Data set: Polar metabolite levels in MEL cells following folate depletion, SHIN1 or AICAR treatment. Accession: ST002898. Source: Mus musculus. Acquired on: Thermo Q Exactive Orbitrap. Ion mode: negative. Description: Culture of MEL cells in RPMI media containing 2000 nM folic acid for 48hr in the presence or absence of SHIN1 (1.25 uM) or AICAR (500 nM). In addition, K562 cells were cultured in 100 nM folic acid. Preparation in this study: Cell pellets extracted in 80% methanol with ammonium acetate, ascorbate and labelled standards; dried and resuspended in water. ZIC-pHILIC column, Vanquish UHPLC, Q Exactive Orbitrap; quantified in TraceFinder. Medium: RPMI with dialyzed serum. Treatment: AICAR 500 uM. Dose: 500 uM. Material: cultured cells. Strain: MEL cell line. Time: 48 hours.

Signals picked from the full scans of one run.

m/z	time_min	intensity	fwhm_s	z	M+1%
213.001	3.48	3.2e5	20	-	-
242.078	3.48	2.4e5	14	-	-
427.069	3.48	2.4e5	14	-	-
619.039	3.48	2.1e5	23	-	-
73.029	3.48	1.8e5	13	-	-
261.024	3.48	1.6e5	17	-	-
94.030	3.48	1.3e5	14	-	-
175.041	3.48	1.2e5	11	-	-
422.057	3.48	1.2e5	17	-	-
421.002	3.48	1.1e5	14	-	-
194.996	3.48	1.0e5	10	-	-
165.030	3.48	9.3e4	14	-	-
227.031	3.48	9.2e4	26	-	-
301.018	3.48	8.4e4	14	-	-
268.046	3.48	7.2e4	26	-	-
306.088	3.50	4.5e5	16	-	-
380.072	3.50	2.9e5	17	-	-
407.099	3.50	2.6e5	18	-	-
426.051	3.50	1.6e5	20	-	-
127.051	3.50	1.3e5	20	-	-
254.078	3.50	1.3e5	50	-	-
402.107	3.50	1.2e5	19	-	-
270.072	3.50	1.2e5	20	-	-
393.030	3.50	1.0e5	21	-	-
203.067	3.50	9.3e4	34	-	-
180.030	3.50	7.8e4	63	-	-
474.105	3.50	7.7e4	13	-	-
189.004	3.50	7.5e4	17	-	-
375.085	3.50	7.0e4	13	-	-
75.009	3.53	1.0e6	10	-	-
373.041	3.53	5.1e5	19	-	-
107.061	3.53	2.6e5	14	-	-
273.072	3.53	2.3e5	17	-	-
217.035	3.53	1.6e5	30	-	-
201.051	3.53	1.5e5	17	-	-
329.062	3.53	8.1e4	76	-	-
413.057	3.53	7.2e4	17	-	-
103.003	3.55	1.1e6	10	-	-
182.046	3.55	9.7e5	14	1	13
202.035	3.55	9.5e5	20	1	12
230.066	3.55	5.9e5	14	1	14
189.023	3.55	5.3e5	24	1	19
95.980	3.55	3.2e5	168	-	-
169.025	3.55	3.0e5	14	-	-
135.025	3.55	2.1e5	14	-	-
254.030	3.55	1.9e5	24	-	-
173.056	3.55	1.9e5	24	-	-
74.001	3.55	1.7e5	19	-	-
218.030	3.55	1.5e5	28	-	-
135.025	3.55	1.4e5	6	-	-
317.015	3.55	1.4e5	20	-	-
96.993	3.55	1.0e5	14	-	-
168.999	3.55	8.7e4	11	-	-
150.019	3.55	8.4e4	14	-	-
333.046	3.57	3.5e5	27	-	-
151.999	3.57	1.4e5	31	-	-
361.058	3.57	1.3e5	14	-	-
491.084	3.57	1.3e5	23	-	-
187.072	3.57	1.1e5	21	-	-
122.024	3.57	1.0e5	33	-	-
315.083	3.57	9.4e4	63	-	-
125.072	3.57	8.3e4	17	-	-
125.900	3.57	8.1e4	27	-	-
314.088	3.57	7.9e4	31	-	-
433.109	3.57	7.8e4	20	-	-
205.159	3.57	7.7e4	39	-	-
203.096	3.57	7.3e4	17	-	-
133.040	3.60	7.1e5	17	-	-
212.056	3.60	6.6e5	20	1	15
275.040	3.60	4.7e5	28	1	14
179.994	3.60	4.2e5	19	-	-
203.009	3.60	3.5e5	20	-	-
108.009	3.60	3.2e5	17	-	-
203.011	3.60	2.7e5	19	-	-
349.058	3.60	2.3e5	44	-	-
411.041	3.60	1.9e5	19	-	-
93.046	3.60	1.4e5	16	-	-
545.077	3.60	1.4e5	21	-	-
325.020	3.60	7.9e4	20	-	-
428.069	3.60	7.5e4	26	-	-
378.073	3.62	4.7e5	19	-	-
126.019	3.62	3.7e5	64	-	-
260.077	3.62	1.3e5	30	-	-
269.030	3.65	8.2e5	24	1	16
87.045	3.65	4.3e5	23	-	-
406.067	3.65	2.6e5	14	-	-
502.100	3.65	2.3e5	10	-	-
209.061	3.65	2.0e5	23	-	-
123.902	3.65	1.9e5	37	-	-
320.062	3.65	1.4e5	29	-	-
372.057	3.65	8.1e4	79	-	-
98.001	3.65	7.9e4	13	-	-
394.051	3.65	6.9e4	17	-	-
81.046	3.67	1.1e6	13	-	-
458.078	3.67	3.3e5	16	-	-
243.062	3.67	2.9e5	23	-	-
200.056	3.67	1.9e5	26	-	-
265.035	3.67	1.7e5	27	-	-
115.051	3.67	1.6e5	14	-	-
220.018	3.67	8.7e4	21	-	-
181.014	3.67	8.5e4	33	-	-
138.056	3.67	8.4e4	33	-	-
168.066	3.69	4.9e5	14	-	-
282.010	3.69	1.1e5	14	-	-
155.035	3.69	8.7e4	28	-	-
278.051	3.69	8.6e4	57	-	-
75.009	3.72	9.6e5	11	-	-
459.062	3.72	3.6e5	14	-	-
175.044	3.72	1.0e5	33	-	-
112.053	3.72	8.6e4	9	-	-
407.063	3.74	9.7e5	14	1	16
266.015	3.74	5.8e5	17	-	-
172.958	3.74	4.5e5	6	-	-
197.020	3.74	3.6e5	37	-	-
393.049	3.74	3.5e5	33	-	-
392.083	3.74	3.2e5	53	-	-
436.090	3.74	3.2e5	14	-	-
154.062	3.74	3.0e5	37	-	-
203.035	3.74	2.0e5	6	-	-
189.040	3.74	1.9e5	43	-	-
337.041	3.74	1.4e5	19	-	-
454.083	3.74	1.2e5	21	-	-
249.025	3.74	1.1e5	20	-	-
437.020	3.74	8.8e4	27	-	-
145.050	3.74	8.5e4	40	-	-
150.056	3.74	7.9e4	13	-	-
317.098	3.74	7.7e4	10	-	-
184.025	3.76	2.3e5	64	-	-
300.020	3.76	2.2e5	17	-	-
255.088	3.76	1.1e5	20	-	-
159.066	3.76	8.0e4	17	-	-
300.072	3.79	1.8e5	49	-	-
423.041	3.79	9.0e4	27	-	-
313.067	3.81	5.6e5	33	-	-
289.020	3.81	4.8e5	23	1	12
239.078	3.81	1.9e5	14	-	-
457.062	3.81	1.5e5	23	-	-
166.051	3.81	1.5e5	23	-	-
365.053	3.81	1.1e5	17	-	-
349.041	3.81	1.0e5	20	-	-
267.062	3.81	8.5e4	63	-	-
407.096	3.81	8.2e4	33	-	-
101.024	3.84	5.3e5	14	-	-
305.051	3.84	5.2e5	37	1	18
211.036	3.84	2.2e5	34	-	-
389.036	3.84	1.9e5	13	-	-
184.061	3.84	1.7e5	23	-	-
198.954	3.84	1.0e5	34	-	-
359.042	3.86	9.6e4	10	-	-
288.036	3.86	7.6e4	33	-	-
76.970	3.88	4.1e5	181	-	-
226.046	3.88	3.8e5	33	-	-
204.051	3.88	3.7e5	34	-	-
284.041	3.88	2.8e5	34	-	-
271.045	3.88	8.8e4	34	-	-
319.041	3.88	7.3e4	10	-	-
137.035	3.91	3.4e5	19	-	-
284.077	3.91	1.6e5	39	-	-
314.071	3.91	8.3e4	36	-	-
216.064	3.91	7.5e4	14	-	-
193.061	3.93	4.6e5	21	1	12
445.090	3.93	4.2e5	16	1	26
237.049	3.93	3.1e5	16	-	-
444.094	3.93	1.1e5	17	-	-
228.051	3.96	3.8e5	34	-	-
363.074	3.96	3.6e5	10	-	-
206.067	3.96	2.3e5	54	-	-
199.036	3.96	2.3e5	24	-	-
391.069	3.96	1.8e5	6	-	-
269.077	3.96	1.3e5	26	-	-
437.105	3.96	1.1e5	19	-	-
196.025	3.96	7.4e4	34	-	-
243.050	3.96	7.2e4	41	-	-
491.084	3.96	7.1e4	17	-	-
123.020	3.96	7.0e4	29	-	-
112.004	3.98	6.5e5	44	-	-
186.040	3.98	4.2e5	17	-	-
210.040	3.98	2.5e5	26	-	-
209.056	3.98	1.7e5	30	-	-
182.009	3.98	1.3e5	26	-	-
124.988	3.98	1.3e5	26	-	-
474.117	3.98	1.2e5	14	-	-
436.120	3.98	1.1e5	16	-	-
124.004	3.98	1.1e5	16	-	-
102.019	3.98	8.2e4	43	-	-
331.078	3.98	8.0e4	23	-	-
287.040	4.00	9.0e5	31	-	-
317.051	4.00	2.6e5	29	-	-
272.041	4.00	2.5e5	36	-	-
289.056	4.00	2.4e5	49	-	-
129.030	4.00	2.0e5	24	-	-
413.084	4.00	1.9e5	33	-	-
176.028	4.00	1.9e5	30	-	-
301.020	4.00	1.8e5	33	-	-
399.068	4.00	1.7e5	31	-	-
245.077	4.00	1.6e5	20	-	-
281.077	4.00	1.6e5	33	-	-
387.085	4.00	1.3e5	14	1	32
261.061	4.00	1.1e5	44	-	-
371.047	4.00	7.5e4	14	-	-
381.067	4.00	7.2e4	23	-	-
370.078	4.00	7.0e4	36	-	-
199.024	4.03	4.3e5	34	-	-
319.067	4.03	2.8e5	39	-	-
169.025	4.03	2.7e5	34	-	-
351.057	4.03	2.6e5	33	-	-
318.083	4.03	2.6e5	51	-	-
390.067	4.03	1.9e5	39	-	-
240.012	4.03	1.1e5	41	-	-
213.088	4.03	1.0e5	29	-	-
350.073	4.03	8.3e4	39	-	-
103.040	4.03	7.8e4	48	-	-
255.062	4.05	1.7e5	51	-	-
314.051	4.08	7.5e5	29	1	16
274.056	4.08	2.7e5	68	-	-
210.002	4.08	1.6e5	33	-	-
404.064	4.08	8.5e4	13	-	-
100.040	4.10	7.0e5	48	-	-
157.033	4.10	3.1e5	46	1	15
155.082	4.10	3.1e5	20	-	-
227.067	4.10	1.7e5	23	-	-
289.101	4.10	1.6e5	41	-	-
342.096	4.10	8.6e4	71	-	-
373.089	4.10	7.1e4	37	-	-
429.078	4.12	3.6e5	33	-	-
115.040	4.12	3.3e5	36	-	-
289.067	4.12	2.0e5	37	-	-
394.062	4.12	1.2e5	27	-	-
182.057	4.12	9.1e4	37	-	-
287.004	4.15	9.2e5	33	1	14
113.035	4.15	4.0e5	29	-	-
351.093	4.15	1.8e5	63	-	-
327.083	4.15	1.5e5	49	-	-
269.041	4.15	1.0e5	33	-	-
294.993	4.15	9.8e4	29	-	-
348.083	4.15	7.2e4	29	-	-
110.036	4.17	5.5e5	13	-	-
286.056	4.17	3.6e5	40	-	-
348.056	4.17	9.1e4	47	-	-
344.098	4.17	7.4e4	26	-	-
271.057	4.19	4.7e5	51	-	-
438.106	4.19	1.8e5	20	-	-
323.078	4.19	1.4e5	17	-	-
236.004	4.19	9.1e4	41	-	-
97.040	4.19	8.6e4	11	-	-
173.045	4.19	8.6e4	26	-	-
225.040	4.19	7.1e4	29	-	-
257.041	4.22	1.0e5	26	-	-
511.105	4.22	9.3e4	19	-	-
430.082	4.22	8.4e4	29	-	-
333.064	4.22	7.7e4	19	-	-
521.125	4.22	7.0e4	14	-	-
351.073	4.24	2.3e5	16	-	-
201.040	4.24	2.3e5	17	-	-
214.083	4.24	2.3e5	26	-	-
218.067	4.24	9.8e4	27	-	-
400.072	4.24	8.2e4	27	-	-
225.051	4.27	8.5e5	19	1	11
331.030	4.27	5.0e5	24	-	-
159.041	4.27	2.2e5	20	-	-
75.000	4.27	1.3e5	26	-	-
333.092	4.27	8.8e4	53	-	-
212.104	4.27	8.2e4	27	-	-
377.072	4.27	8.0e4	14	-	-
299.088	4.27	7.0e4	23	-	-
330.046	4.29	1.1e6	21	1	15
423.097	4.29	6.1e5	38	1	21
185.020	4.29	3.8e5	29	-	-
163.015	4.29	3.7e5	16	-	-
367.051	4.29	3.6e5	40	-	-
408.083	4.29	3.1e5	14	-	-
177.040	4.29	2.2e5	57	-	-
507.113	4.29	1.2e5	17	-	-
367.105	4.29	1.1e5	7	-	-
523.110	4.29	1.1e5	10	-	-
433.079	4.29	9.9e4	11	-	-
160.061	4.29	9.5e4	34	-	-
140.046	4.29	8.6e4	14	-	-
393.084	4.29	7.9e4	14	-	-
305.062	4.29	7.7e4	30	-	-
290.051	4.29	7.3e4	19	-	-
72.993	4.31	1.0e6	9	-	-
157.014	4.31	4.3e5	7	-	-
195.041	4.31	3.6e5	18	-	-
320.067	4.31	2.5e5	14	-	-
224.043	4.31	2.5e5	14	-	-
270.025	4.31	2.3e5	31	-	-
113.024	4.31	2.2e5	38	-	-
133.050	4.31	1.4e5	48	-	-
177.030	4.31	1.1e5	18	-	-
464.066	4.31	9.6e4	24	-	-
313.056	4.31	8.1e4	20	-	-
321.063	4.34	1.0e6	14	1	12
477.099	4.34	4.9e5	16	1	37
251.067	4.34	2.8e5	31	-	-
226.035	4.34	1.5e5	36	-	-
399.041	4.34	1.1e5	20	-	-
103.006	4.36	9.7e5	9	-	-
298.056	4.36	5.3e5	27	1	15
359.073	4.36	4.3e5	16	1	12
229.035	4.36	2.8e5	24	-	-
134.047	4.36	2.8e5	17	-	-
365.036	4.36	1.7e5	17	-	-
253.046	4.36	1.7e5	61	-	-
148.033	4.36	8.0e4	11	-	-
213.040	4.36	7.9e4	16	-	-
130.051	4.36	7.2e4	17	-	-
172.958	4.38	4.6e5	7	-	-
232.046	4.38	4.5e5	44	-	-
423.078	4.38	2.4e5	21	-	-
407.063	4.38	2.0e5	13	-	-
278.023	4.38	1.4e5	30	-	-
103.031	4.38	1.4e5	30	-	-
343.078	4.38	1.2e5	38	-	-
393.031	4.38	7.8e4	17	-	-
136.015	4.38	7.7e4	16	-	-
263.040	4.38	7.3e4	34	-	-
321.082	4.38	7.1e4	17	-	-
165.067	4.38	7.1e4	14	-	-
178.051	4.41	9.2e5	40	-	-
103.000	4.41	5.0e5	16	-	-
74.025	4.41	9.0e4	63	-	-
263.004	4.41	7.9e4	16	-	-
468.100	4.41	7.0e4	21	-	-
262.056	4.43	3.5e5	47	-	-
74.991	4.43	3.5e5	17	-	-
285.072	4.43	1.8e5	38	-	-
435.058	4.43	8.6e4	10	-	-
247.045	4.43	8.4e4	50	-	-
103.007	4.46	7.5e5	26	-	-
304.067	4.46	4.5e5	47	-	-
86.025	4.46	1.0e5	90	-	-
128.968	4.46	9.7e4	7	-	-
342.096	4.46	8.0e4	6	-	-
277.020	4.48	9.8e5	30	-	-
441.052	4.48	5.5e5	17	1	20
142.996	4.48	2.6e5	30	-	-
317.062	4.48	2.5e5	34	-	-
103.032	4.48	2.1e5	14	-	-
445.090	4.48	2.1e5	17	1	43
439.036	4.48	1.6e5	10	-	-
127.015	4.48	1.6e5	27	-	-
228.996	4.48	1.4e5	26	-	-
305.014	4.48	1.0e5	26	-	-
141.006	4.48	8.4e4	43	-	-
153.990	4.50	7.3e5	26	1	10
207.014	4.50	1.8e5	13	-	-
309.046	4.50	1.3e5	21	-	-
125.996	4.50	1.1e5	34	-	-
186.986	4.50	7.8e4	7	-	-
157.014	4.53	1.0e6	13	-	-
156.002	4.53	2.0e5	28	-	-
351.019	4.53	1.2e5	34	-	-
304.035	4.53	7.9e4	17	-	-
466.083	4.55	1.4e5	24	-	-
314.091	4.55	1.2e5	13	-	-
112.985	4.55	1.0e5	30	-	-
259.093	4.55	7.2e4	17	-	-
319.077	4.55	7.1e4	27	-	-
103.000	4.57	7.3e5	14	-	-
357.074	4.57	2.1e5	13	-	-
444.094	4.57	8.0e4	11	-	-
353.036	4.60	3.9e5	20	-	-
449.038	4.60	2.8e5	20	-	-
380.083	4.60	2.3e5	18	-	-
171.077	4.60	2.0e5	16	-	-
102.996	4.60	1.1e5	24	-	-
102.994	4.60	9.7e4	24	-	-
103.007	4.62	7.7e5	10	-	-
289.037	4.62	5.0e5	27	-	-
347.023	4.62	3.5e5	14	-	-
305.032	4.62	3.5e5	27	-	-
273.025	4.62	3.2e5	48	-	-
88.988	4.62	2.2e5	26	-	-
394.965	4.62	2.0e5	11	-	-
103.009	4.62	1.9e5	28	-	-
288.041	4.62	1.6e5	9	-	-
103.010	4.62	1.6e5	21	-	-
91.720	4.62	8.7e4	20	-	-
312.040	4.62	8.5e4	13	-	-
513.018	4.64	6.2e5	9	-	-
152.980	4.64	3.7e5	18	-	-
189.013	4.64	1.6e5	11	-	-
446.075	4.64	1.5e5	30	-	-
291.035	4.64	1.5e5	27	-	-
347.062	4.64	1.4e5	20	-	-
381.031	4.64	1.2e5	33	-	-
458.074	4.64	9.6e4	13	-	-
201.040	4.64	8.7e4	30	-	-
331.011	4.67	7.3e5	13	-	-
115.999	4.67	4.5e5	16	-	-
313.037	4.67	2.6e5	14	-	-
288.929	4.67	2.2e5	16	-	-
330.015	4.67	1.9e5	14	-	-
259.026	4.67	1.2e5	10	-	-
135.032	4.67	1.0e5	16	-	-
251.078	4.67	7.5e4	17	-	-
254.030	4.69	2.6e5	17	-	-
307.030	4.69	2.3e5	20	-	-
477.051	4.69	2.2e5	16	-	-
